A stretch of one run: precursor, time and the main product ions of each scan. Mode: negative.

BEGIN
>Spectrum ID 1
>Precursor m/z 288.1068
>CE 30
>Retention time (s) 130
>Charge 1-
#Product m/z|Rel. Int.
131.874|3.6
172.078|15.5
226.089|100.0
244.100|47.3
270.095|19.9
288.107|40.2
END

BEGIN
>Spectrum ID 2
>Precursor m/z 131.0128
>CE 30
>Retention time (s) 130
#Product m/z|Rel. Int.
82.693|68.5
91.991|78.6
131.012|100.0
END

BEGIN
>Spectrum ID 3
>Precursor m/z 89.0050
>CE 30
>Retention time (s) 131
#Product m/z|Rel. Int.
67.409|100.0
67.811|88.2
END

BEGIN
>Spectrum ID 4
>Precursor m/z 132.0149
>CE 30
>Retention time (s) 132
#Product m/z|Rel. Int.
104.450|100.0
END

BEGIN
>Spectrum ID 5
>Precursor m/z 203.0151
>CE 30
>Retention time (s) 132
#Product m/z|Rel. Int.
98.048|2.3
115.039|4.4
116.995|6.1
129.020|51.3
130.016|29.2
141.036|16.1
148.026|2.4
157.015|100.0
158.012|69.6
159.029|2.4
175.021|4.6
182.987|7.9
END

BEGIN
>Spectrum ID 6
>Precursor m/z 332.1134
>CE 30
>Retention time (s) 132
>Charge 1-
#Product m/z|Rel. Int.
105.017|9.6
226.089|100.0
240.839|4.6
244.101|11.1
270.095|11.4
314.104|16.4
332.118|5.7
END

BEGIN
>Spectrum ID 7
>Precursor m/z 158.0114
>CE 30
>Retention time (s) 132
#Product m/z|Rel. Int.
86.010|3.4
87.007|4.1
105.017|2.2
130.017|100.0
131.013|31.2
158.012|11.5
END

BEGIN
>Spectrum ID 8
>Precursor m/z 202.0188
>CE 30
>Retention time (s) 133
#Product m/z|Rel. Int.
50.060|19.8
115.039|38.9
127.047|18.0
128.014|33.9
128.024|48.3
129.020|18.6
140.016|56.6
140.039|28.0
141.035|53.6
144.860|20.7
156.018|100.0
157.015|42.5
174.024|37.4
202.019|23.9
END

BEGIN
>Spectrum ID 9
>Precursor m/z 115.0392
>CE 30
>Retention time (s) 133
#Product m/z|Rel. Int.
58.241|76.3
66.148|84.0
71.656|87.2
89.682|82.9
102.703|93.7
115.040|100.0
END

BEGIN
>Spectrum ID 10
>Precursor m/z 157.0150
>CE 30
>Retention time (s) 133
#Product m/z|Rel. Int.
73.987|7.3
113.060|11.0
128.996|7.5
129.020|98.8
130.016|100.0
157.013|9.5
END

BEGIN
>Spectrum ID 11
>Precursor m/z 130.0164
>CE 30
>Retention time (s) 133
#Product m/z|Rel. Int.
50.939|40.5
57.017|43.8
118.149|42.2
128.089|45.2
130.017|100.0
END

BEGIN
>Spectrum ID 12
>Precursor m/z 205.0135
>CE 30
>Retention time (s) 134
#Product m/z|Rel. Int.
131.013|46.5
149.023|2.1
159.008|100.0
205.013|2.3
END

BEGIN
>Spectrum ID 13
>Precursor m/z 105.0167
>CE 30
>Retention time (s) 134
#Product m/z|Rel. Int.
58.330|91.1
63.809|100.0
67.552|84.0
70.167|95.6
84.097|88.2
87.086|91.2
END

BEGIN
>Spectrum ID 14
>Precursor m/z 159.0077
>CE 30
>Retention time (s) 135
#Product m/z|Rel. Int.
87.007|4.9
92.996|2.3
105.017|3.1
131.013|100.0
149.025|2.5
159.008|11.4
END

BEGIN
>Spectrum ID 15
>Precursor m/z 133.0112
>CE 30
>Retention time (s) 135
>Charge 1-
#Product m/z|Rel. Int.
55.578|5.6
56.064|5.4
56.226|5.0
69.160|6.2
80.965|100.0
END

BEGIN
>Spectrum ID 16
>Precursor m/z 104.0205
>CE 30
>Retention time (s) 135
#Product m/z|Rel. Int.
63.412|100.0
END

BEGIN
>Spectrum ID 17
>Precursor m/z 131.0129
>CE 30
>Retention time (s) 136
#Product m/z|Rel. Int.
118.458|100.0
END

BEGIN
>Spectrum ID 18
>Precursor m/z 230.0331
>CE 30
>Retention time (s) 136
#Product m/z|Rel. Int.
130.016|100.0
186.043|8.1
210.794|6.6
230.033|23.3
END

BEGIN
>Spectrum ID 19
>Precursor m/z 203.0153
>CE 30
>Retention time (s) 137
#Product m/z|Rel. Int.
115.040|5.6
116.995|6.1
129.020|45.5
130.017|32.6
141.036|13.9
147.030|2.9
157.015|100.0
158.012|62.3
182.986|7.0
END

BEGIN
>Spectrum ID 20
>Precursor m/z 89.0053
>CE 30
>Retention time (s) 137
#Product m/z|Rel. Int.
52.052|92.9
72.955|100.0
73.267|99.1
END

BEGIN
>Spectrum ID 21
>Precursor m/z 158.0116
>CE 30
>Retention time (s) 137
#Product m/z|Rel. Int.
86.010|5.0
87.007|4.0
92.996|3.2
104.021|3.7
105.017|2.4
130.017|100.0
131.013|38.5
143.127|2.1
158.012|12.3
END

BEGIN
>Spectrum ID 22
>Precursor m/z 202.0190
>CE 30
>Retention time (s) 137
#Product m/z|Rel. Int.
128.024|35.9
129.021|21.0
140.015|39.0
140.039|30.1
141.036|43.7
156.017|100.0
157.015|48.1
174.024|36.7
184.958|16.8
195.956|18.0
END

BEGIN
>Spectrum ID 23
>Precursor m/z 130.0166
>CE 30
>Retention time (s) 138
#Product m/z|Rel. Int.
53.960|95.9
54.191|88.9
71.669|100.0
END

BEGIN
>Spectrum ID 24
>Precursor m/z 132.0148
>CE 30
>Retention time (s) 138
#Product m/z|Rel. Int.
126.042|100.0
END

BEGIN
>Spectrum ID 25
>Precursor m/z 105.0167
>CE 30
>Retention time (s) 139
#Product m/z|Rel. Int.
89.618|100.0
END

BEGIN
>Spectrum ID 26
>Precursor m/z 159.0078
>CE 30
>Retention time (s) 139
#Product m/z|Rel. Int.
68.996|2.3
87.007|2.7
92.996|4.0
105.017|2.5
131.013|100.0
149.023|3.1
159.008|13.8
END

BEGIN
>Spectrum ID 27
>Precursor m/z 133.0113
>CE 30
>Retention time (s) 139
#Product m/z|Rel. Int.
53.009|8.0
66.081|7.9
80.965|100.0
112.990|8.8
END

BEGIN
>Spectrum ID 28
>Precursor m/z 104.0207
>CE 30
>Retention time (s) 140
#Product m/z|Rel. Int.
55.398|91.2
65.285|98.9
73.137|100.0
END

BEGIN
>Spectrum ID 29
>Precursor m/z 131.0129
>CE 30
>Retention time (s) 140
#Product m/z|Rel. Int.
61.812|47.1
62.133|46.6
76.374|54.4
107.901|52.6
122.266|50.0
131.013|100.0
END

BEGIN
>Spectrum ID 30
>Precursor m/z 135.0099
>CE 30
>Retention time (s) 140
#Product m/z|Rel. Int.
54.601|91.5
106.246|99.1
114.152|100.0
END

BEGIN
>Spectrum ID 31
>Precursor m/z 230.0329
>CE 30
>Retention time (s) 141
#Product m/z|Rel. Int.
86.104|5.2
118.009|5.6
130.016|100.0
186.043|10.1
213.262|5.1
230.033|21.8
END

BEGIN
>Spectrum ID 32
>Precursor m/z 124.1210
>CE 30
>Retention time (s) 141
#Product m/z|Rel. Int.
64.091|15.7
74.879|15.1
124.121|100.0
END

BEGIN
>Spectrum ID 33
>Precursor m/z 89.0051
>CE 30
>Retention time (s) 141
#Product m/z|Rel. Int.
54.411|98.2
55.068|91.4
55.493|97.4
62.618|95.6
67.232|100.0
END

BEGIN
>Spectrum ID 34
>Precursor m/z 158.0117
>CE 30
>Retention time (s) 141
#Product m/z|Rel. Int.
104.020|3.6
130.016|100.0
131.013|37.2
148.028|4.0
158.012|17.1
END

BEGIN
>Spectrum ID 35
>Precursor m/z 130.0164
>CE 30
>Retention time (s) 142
#Product m/z|Rel. Int.
61.942|88.9
63.399|91.5
68.534|93.4
75.704|98.7
83.460|100.0
96.787|95.6
104.020|93.8
108.433|97.1
END

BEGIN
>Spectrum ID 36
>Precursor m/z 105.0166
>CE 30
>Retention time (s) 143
#Product m/z|Rel. Int.
66.839|87.4
81.970|100.0
END

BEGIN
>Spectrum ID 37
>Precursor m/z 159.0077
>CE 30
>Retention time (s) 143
#Product m/z|Rel. Int.
68.996|8.0
87.006|5.7
92.996|8.3
114.933|3.3
116.928|3.8
131.013|100.0
159.008|13.5
END

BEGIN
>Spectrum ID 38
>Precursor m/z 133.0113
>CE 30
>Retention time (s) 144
#Product m/z|Rel. Int.
62.927|59.3
80.965|100.0
133.008|90.4
END

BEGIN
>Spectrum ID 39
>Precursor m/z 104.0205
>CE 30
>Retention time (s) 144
#Product m/z|Rel. Int.
52.239|100.0
100.354|93.4
END

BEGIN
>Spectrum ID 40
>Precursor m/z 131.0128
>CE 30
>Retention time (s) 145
#Product m/z|Rel. Int.
51.104|89.4
57.703|100.0
59.467|85.4
68.815|81.2
70.749|81.8
104.895|95.8
END

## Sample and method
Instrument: Thermo Q Exactive HF hybrid Orbitrap
Study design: HEK293T cells transfected with GFP or SCCPDH-Myc were treated with DMSO or the CF corrector VX-445 to probe the off-target SCCPDH. Untargeted metabolomics tests whether SCCPDH overexpression alters amino acid metabolism and whether VX-445 gives opposite changes.
Sample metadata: run type: pooled QC; material: HEK cells; chromatography: HILIC; XBridge BEH Amide (100 x 2.1mm,2.5um)
Project: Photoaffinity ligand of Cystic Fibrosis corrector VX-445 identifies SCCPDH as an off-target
